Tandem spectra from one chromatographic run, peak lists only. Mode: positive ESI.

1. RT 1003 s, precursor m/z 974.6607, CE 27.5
88.1120 : 999

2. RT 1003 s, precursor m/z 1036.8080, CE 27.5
79.0150 : 743, 118.0596 : 901, 169.1007 : 999, 230.0274 : 973, 337.0523 : 897

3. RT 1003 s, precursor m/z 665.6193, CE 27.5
54.5464 : 746, 54.5501 : 855, 59.5894 : 874, 60.2321 : 712, 61.5067 : 687, 65.5780 : 692, 66.5752 : 781, 91.8118 : 988, 112.4492 : 999, 162.4638 : 854, 208.0262 : 897, 270.9792 : 920, 376.1815 : 977

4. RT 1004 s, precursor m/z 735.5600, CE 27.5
86.0963 : 44, 184.0730 : 999, 185.0766 : 355, 186.0774 : 256, 187.0806 : 36

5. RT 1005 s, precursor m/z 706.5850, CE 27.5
86.0963 : 31, 184.0730 : 999, 185.0765 : 76, 186.0774 : 45

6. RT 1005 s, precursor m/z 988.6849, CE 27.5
60.0811 : 49, 102.1276 : 999

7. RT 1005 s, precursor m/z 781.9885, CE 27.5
86.0962 : 28, 184.0730 : 999

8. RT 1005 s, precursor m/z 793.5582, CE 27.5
67.0543 : 35, 81.0698 : 37, 86.0964 : 59, 93.0697 : 22, 95.0855 : 32, 146.9814 : 34, 184.0730 : 999, 185.0763 : 102, 621.4857 : 28, 652.5267 : 46

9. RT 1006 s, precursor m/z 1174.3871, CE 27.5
51.0337 : 599, 75.0177 : 720, 84.0118 : 618, 84.9100 : 718, 86.0328 : 759, 131.0483 : 710, 286.3278 : 911, 310.1557 : 877, 439.2409 : 999, 497.0409 : 901, 682.0792 : 895

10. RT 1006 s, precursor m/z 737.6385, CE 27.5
86.0963 : 33, 184.0730 : 999

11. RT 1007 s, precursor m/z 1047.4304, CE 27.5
86.0293 : 864, 145.9613 : 908, 202.0865 : 757, 208.7535 : 771, 412.0421 : 999, 616.7870 : 933

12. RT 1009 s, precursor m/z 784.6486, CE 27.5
86.0962 : 38, 184.0730 : 999, 185.0765 : 244, 186.0774 : 97

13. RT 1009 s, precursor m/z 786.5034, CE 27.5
86.0963 : 56, 124.9995 : 21, 164.0080 : 26, 184.0730 : 999, 185.0766 : 384, 186.0774 : 344, 187.0807 : 61, 645.4841 : 40

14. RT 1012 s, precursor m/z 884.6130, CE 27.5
86.0963 : 36, 184.0730 : 999

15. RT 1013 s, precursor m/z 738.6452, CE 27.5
86.0963 : 27, 184.0730 : 999

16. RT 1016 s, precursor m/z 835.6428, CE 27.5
86.0963 : 38, 184.0730 : 999, 185.0766 : 125, 651.5337 : 31

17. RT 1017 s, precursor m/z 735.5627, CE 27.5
67.0542 : 26, 86.0963 : 35, 184.0730 : 999, 185.0766 : 348, 186.0775 : 253, 187.0807 : 38, 385.2733 : 26, 386.2752 : 38

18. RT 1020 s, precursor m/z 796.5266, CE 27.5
86.0963 : 220, 162.9554 : 430, 184.0730 : 999, 185.0759 : 25, 186.0774 : 26, 575.5044 : 31, 737.4515 : 56

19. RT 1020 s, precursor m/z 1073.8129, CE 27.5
64.2601 : 640, 75.8644 : 740, 76.2299 : 663, 82.7447 : 715, 87.6766 : 635, 93.1949 : 755, 217.3728 : 831, 386.0470 : 999, 651.5431 : 807

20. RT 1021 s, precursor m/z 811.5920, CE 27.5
57.0702 : 32, 67.0544 : 24, 71.0856 : 31, 81.0698 : 36, 85.1012 : 24, 86.0963 : 56, 91.0543 : 21, 95.0854 : 45, 97.1011 : 21, 109.1012 : 25, 119.0855 : 23, 120.9659 : 22, 124.9997 : 24, 164.0079 : 29, 184.0731 : 999, 185.0766 : 309, 186.0775 : 198, 187.0809 : 24, 203.1784 : 26, 341.3045 : 158, 627.5330 : 86, 671.4993 : 52

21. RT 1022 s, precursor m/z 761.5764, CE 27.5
86.0963 : 47, 184.0730 : 999, 185.0766 : 340, 186.0774 : 234, 187.0807 : 28

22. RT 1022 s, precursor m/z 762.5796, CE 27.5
86.0963 : 51, 184.0730 : 999, 185.0766 : 436, 186.0774 : 454, 187.0808 : 102, 577.5172 : 46

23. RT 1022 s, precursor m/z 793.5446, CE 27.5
67.0544 : 30, 69.0700 : 21, 79.0541 : 23, 81.0698 : 32, 83.0854 : 24, 86.0963 : 49, 91.0543 : 23, 93.0697 : 30, 95.0854 : 36, 109.1012 : 20, 184.0730 : 999, 185.0765 : 305, 186.0774 : 178, 187.0806 : 24, 651.5249 : 25, 652.5270 : 96

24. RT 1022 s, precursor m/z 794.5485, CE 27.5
67.0544 : 37, 69.0699 : 24, 81.0698 : 34, 83.0853 : 22, 86.0963 : 64, 87.0996 : 20, 91.0540 : 27, 93.0698 : 27, 95.0854 : 38, 109.1010 : 24, 184.0730 : 999, 185.0766 : 360, 186.0774 : 309, 187.0806 : 63, 651.5213 : 31, 652.5236 : 33, 653.5306 : 75

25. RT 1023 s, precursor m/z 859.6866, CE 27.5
86.0963 : 27, 184.0730 : 999, 185.0762 : 24

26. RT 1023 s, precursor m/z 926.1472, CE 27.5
96.8851 : 736, 133.0284 : 999, 193.8772 : 842, 442.4771 : 859, 459.8230 : 960

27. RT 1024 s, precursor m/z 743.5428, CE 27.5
86.0965 : 26, 184.0731 : 999, 185.0766 : 121

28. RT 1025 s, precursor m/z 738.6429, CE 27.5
86.0963 : 30, 184.0730 : 999

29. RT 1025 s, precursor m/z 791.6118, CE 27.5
67.0543 : 22, 81.0698 : 30, 86.0962 : 49, 93.0697 : 21, 95.0854 : 25, 184.0730 : 999, 185.0765 : 127, 650.5215 : 81

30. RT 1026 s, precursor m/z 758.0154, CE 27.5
86.0963 : 38, 184.0730 : 999

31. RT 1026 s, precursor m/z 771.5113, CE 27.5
57.0702 : 27, 71.0855 : 23, 81.0697 : 27, 86.0961 : 36, 95.0855 : 35, 97.1011 : 23, 146.9812 : 23, 176.9917 : 29, 184.0730 : 668, 185.0773 : 63, 195.0025 : 999, 577.5167 : 80, 599.4977 : 28

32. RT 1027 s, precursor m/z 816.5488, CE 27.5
86.0963 : 46, 184.0729 : 999

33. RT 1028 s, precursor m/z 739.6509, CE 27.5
86.0962 : 31, 184.0730 : 999, 185.0766 : 114, 551.5015 : 84, 599.5002 : 54

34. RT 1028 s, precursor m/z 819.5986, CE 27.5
86.0963 : 41, 184.0730 : 999, 185.0764 : 50, 186.0775 : 31

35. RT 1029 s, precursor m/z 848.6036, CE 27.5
57.0702 : 39, 67.0543 : 35, 81.0696 : 35, 86.0963 : 38, 95.0855 : 45, 109.1011 : 21, 123.1161 : 22, 184.0730 : 999, 185.0768 : 178, 186.0770 : 66, 220.0358 : 57, 575.5026 : 336

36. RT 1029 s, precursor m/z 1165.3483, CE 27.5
60.9688 : 96, 86.0959 : 141, 119.1411 : 104, 184.0735 : 999, 377.9405 : 115, 951.5531 : 154

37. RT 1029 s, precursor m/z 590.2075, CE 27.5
152.0949 : 999, 201.8856 : 804, 246.7950 : 959, 258.0318 : 859, 297.8357 : 868, 310.6665 : 845, 331.0991 : 856

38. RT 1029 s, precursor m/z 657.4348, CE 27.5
50.7942 : 685, 53.2472 : 679, 59.2465 : 682, 63.7426 : 742, 82.3406 : 790, 93.7029 : 804, 97.4876 : 930, 101.0695 : 765, 157.3937 : 795, 181.5245 : 898, 281.0288 : 909, 593.2006 : 999

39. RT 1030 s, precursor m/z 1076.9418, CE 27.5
50.0217 : 544, 53.9296 : 571, 119.9093 : 745, 683.5568 : 828, 811.1226 : 999

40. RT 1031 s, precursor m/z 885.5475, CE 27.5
86.0963 : 28, 95.0854 : 20, 184.0731 : 999, 185.0764 : 31, 283.0182 : 593, 603.5334 : 82

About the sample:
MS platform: Thermo Q Exactive Orbitrap
This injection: method: positive mode; run type: pooled QC; genotype: CHCHD10 S55L Het; treatment: Control Diet; chromatography: Reversed phase; Imtakt Cadenza CD-C18 (150 x 2.1mm, 3um); sample source: Heart
Project: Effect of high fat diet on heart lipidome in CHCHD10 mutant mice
